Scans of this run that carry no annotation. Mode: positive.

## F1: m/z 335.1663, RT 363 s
266.918|2%
291.069|5%
291.162|2%
292.364|3%
301.060|5%
302.940|6%
303.889|2%
303.938|2%
316.939|2%
316.974|4%
317.030|2%
318.934|1%
326.947|3%
335.166|100%

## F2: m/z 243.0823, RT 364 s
132.990|3%
178.885|3%
181.083|7%
196.907|2%
199.121|3%
210.908|17%
210.943|2%
211.050|3%
224.905|5%
224.931|3%
224.978|2%
225.118|2%
226.129|3%
243.083|100%

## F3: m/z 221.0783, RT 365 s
84.959|100%
124.992|57%
133.078|20%
138.968|22%
147.079|22%
152.900|40%
157.054|31%
170.936|39%
176.106|24%
177.896|34%
188.907|52%
190.067|29%
203.006|26%
221.078|95%

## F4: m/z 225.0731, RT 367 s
151.984|2%
192.937|19%
193.033|4%
197.129|8%
199.930|10%
199.987|1%
207.902|6%
207.955|1%
208.095|3%
225.072|100%

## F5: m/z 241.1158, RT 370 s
117.037|9%
172.844|3%
172.949|4%
181.097|9%
194.960|3%
208.948|3%
208.974|9%
209.048|3%
222.934|7%
223.050|4%
223.069|5%
223.102|8%
224.919|16%
241.114|100%

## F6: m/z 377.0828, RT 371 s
136.070|17%
163.038|20%
197.042|18%
204.098|12%
215.047|60%
220.103|14%
264.141|14%
294.078|37%
300.929|17%
303.096|24%
340.130|15%
345.077|18%
360.069|12%
377.079|100%

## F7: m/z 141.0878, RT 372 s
68.978|12%
69.000|7%
76.927|91%
77.043|5%
79.011|49%
95.007|91%
95.086|100%
109.023|12%
122.992|29%
123.080|14%

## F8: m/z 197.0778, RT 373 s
136.074|4%
139.035|7%
139.058|1%
152.980|4%
163.038|14%
164.947|6%
165.006|3%
165.049|4%
179.032|6%
197.077|100%

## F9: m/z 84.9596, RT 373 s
56.942|10%
56.964|16%
56.997|1%
84.960|100%

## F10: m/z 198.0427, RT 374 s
58.064|9%
83.059|7%
84.960|100%
99.067|11%
120.952|8%
122.025|10%
135.920|12%
136.906|8%
152.036|27%
152.902|8%
158.997|5%
165.054|9%
180.097|10%
198.044|11%

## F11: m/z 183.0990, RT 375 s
80.003|62%
102.965|25%
107.050|44%
116.927|21%
118.920|42%
118.962|26%
119.005|27%
121.951|32%
133.023|100%
136.929|62%
139.075|53%
152.965|22%
164.960|32%
183.099|40%

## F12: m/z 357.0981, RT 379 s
189.043|4%
225.098|3%
233.069|13%
259.082|4%
277.094|21%
297.904|3%
321.120|100%

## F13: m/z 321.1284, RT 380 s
100.988|12%
129.143|4%
145.016|10%
178.934|5%
189.045|36%
215.058|17%
233.070|55%
259.015|4%
259.084|11%
277.095|84%
278.091|4%
303.138|27%
319.099|6%
321.124|100%

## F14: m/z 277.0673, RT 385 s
84.958|51%
121.074|46%
124.992|70%
179.021|40%
182.015|71%
202.909|48%
203.115|36%
214.925|49%
217.998|100%
226.906|37%
226.936|61%
244.917|37%
259.116|43%
277.068|85%

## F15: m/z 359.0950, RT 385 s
82.035|5%
148.074|6%
151.006|9%
211.035|8%
225.025|9%
233.066|14%
249.091|6%
252.888|6%
263.018|7%
268.999|7%
308.754|6%
312.858|7%
321.120|100%
323.122|13%

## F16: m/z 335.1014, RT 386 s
107.002|5%
115.005|4%
159.031|4%
182.899|4%
199.112|3%
217.074|3%
233.069|18%
236.092|5%
239.008|4%
247.082|4%
259.037|5%
303.140|100%
317.087|6%
335.102|22%

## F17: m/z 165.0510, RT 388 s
56.941|15%
68.983|20%
86.954|35%
87.016|14%
88.968|100%
88.998|21%
100.932|69%
101.010|18%
101.937|26%
117.026|17%
123.041|16%
133.022|14%
134.056|13%
147.004|33%

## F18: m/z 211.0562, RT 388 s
81.030|74%
84.959|91%
95.060|59%
99.025|73%
112.965|55%
122.021|82%
127.004|48%
128.985|57%
175.038|50%
176.926|72%
178.954|100%
178.976|45%
192.917|68%
193.039|87%

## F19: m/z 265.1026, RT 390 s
102.994|54%
110.072|60%
174.089|43%
175.078|44%
177.106|62%
180.998|66%
196.899|69%
201.020|100%
205.049|72%
205.064|64%
212.924|57%
219.075|56%
220.918|58%
224.936|73%

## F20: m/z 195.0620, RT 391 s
58.961|23%
74.931|16%
84.959|100%
93.070|17%
100.947|17%
121.075|19%
125.058|13%
136.045|13%
137.017|14%
142.951|29%
148.957|18%
150.090|16%
150.948|25%
173.928|21%

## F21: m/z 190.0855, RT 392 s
79.104|2%
105.068|5%
144.085|12%
151.912|3%
155.067|7%
157.982|5%
158.004|3%
162.015|6%
163.109|4%
166.863|3%
172.929|3%
174.020|3%
184.114|2%
190.086|100%

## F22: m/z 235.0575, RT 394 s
136.930|5%
184.979|2%
203.058|2%
216.976|2%
217.038|1%
217.094|8%
235.057|100%

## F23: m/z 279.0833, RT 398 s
83.020|12%
84.959|11%
176.982|11%
187.018|14%
188.067|12%
189.042|10%
190.084|16%
195.039|14%
228.939|16%
233.079|22%
234.140|9%
241.945|11%
276.869|11%
279.083|100%

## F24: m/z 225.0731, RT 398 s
83.084|28%
84.043|25%
84.957|35%
110.963|19%
149.098|26%
150.916|30%
155.078|28%
165.058|18%
170.936|23%
178.910|30%
194.967|17%
195.095|19%
206.894|23%
225.074|100%

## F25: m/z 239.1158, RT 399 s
55.016|40%
116.931|32%
144.078|56%
192.966|45%
193.047|39%
206.957|59%
206.970|57%
206.994|100%
207.061|41%
220.932|59%
220.972|90%
220.998|55%
221.091|69%
221.125|73%

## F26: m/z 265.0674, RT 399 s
150.052|1%
166.084|3%
204.916|1%
223.984|6%
232.886|3%
232.962|3%
232.986|4%
233.055|1%
246.927|1%
247.009|3%
247.119|2%
248.996|1%
265.068|100%

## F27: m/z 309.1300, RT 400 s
71.049|5%
84.957|10%
125.019|17%
127.072|5%
153.038|5%
168.978|5%
207.099|13%
219.040|11%
221.111|14%
222.898|6%
249.015|10%
252.050|6%
277.003|5%
309.130|100%

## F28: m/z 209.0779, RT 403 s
66.984|39%
84.959|100%
135.082|29%
158.976|36%
160.959|61%
161.031|55%
163.014|40%
164.945|41%
165.070|29%
174.979|25%
176.963|36%
190.941|51%
190.961|51%
209.080|34%

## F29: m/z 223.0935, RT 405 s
68.982|38%
84.958|17%
114.128|35%
130.886|16%
149.040|13%
149.115|26%
154.997|15%
164.942|50%
172.046|15%
172.938|100%
179.030|47%
190.906|16%
204.970|14%
223.092|22%

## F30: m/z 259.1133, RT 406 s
115.022|3%
194.932|2%
195.069|4%
212.920|2%
226.921|5%
226.969|8%
227.007|6%
227.032|4%
227.130|3%
228.038|5%
231.082|4%
240.947|3%
241.024|8%
259.114|100%

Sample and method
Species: Mus musculus
Instrument: 6545 Q-TOF LC/MS
Study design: Bronchoalveolar lavage fluid from mice with or without induced acute respiratory distress syndrome (ARDS) was profiled by untargeted LC-MS/MS. ARDS mice received sham, LPS, or engineered extracellular vesicles (IL4 or IL10) treatments, compared with healthy controls.
Treatment: ARDS, engineered EVs (IL10)
Extract: chloroform-methanol-water (1:3:1)
Health: ARDS
Latitude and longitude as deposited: 40.00 N, 83.02 W
Material: bronchoalveolar lavage fluid
Study: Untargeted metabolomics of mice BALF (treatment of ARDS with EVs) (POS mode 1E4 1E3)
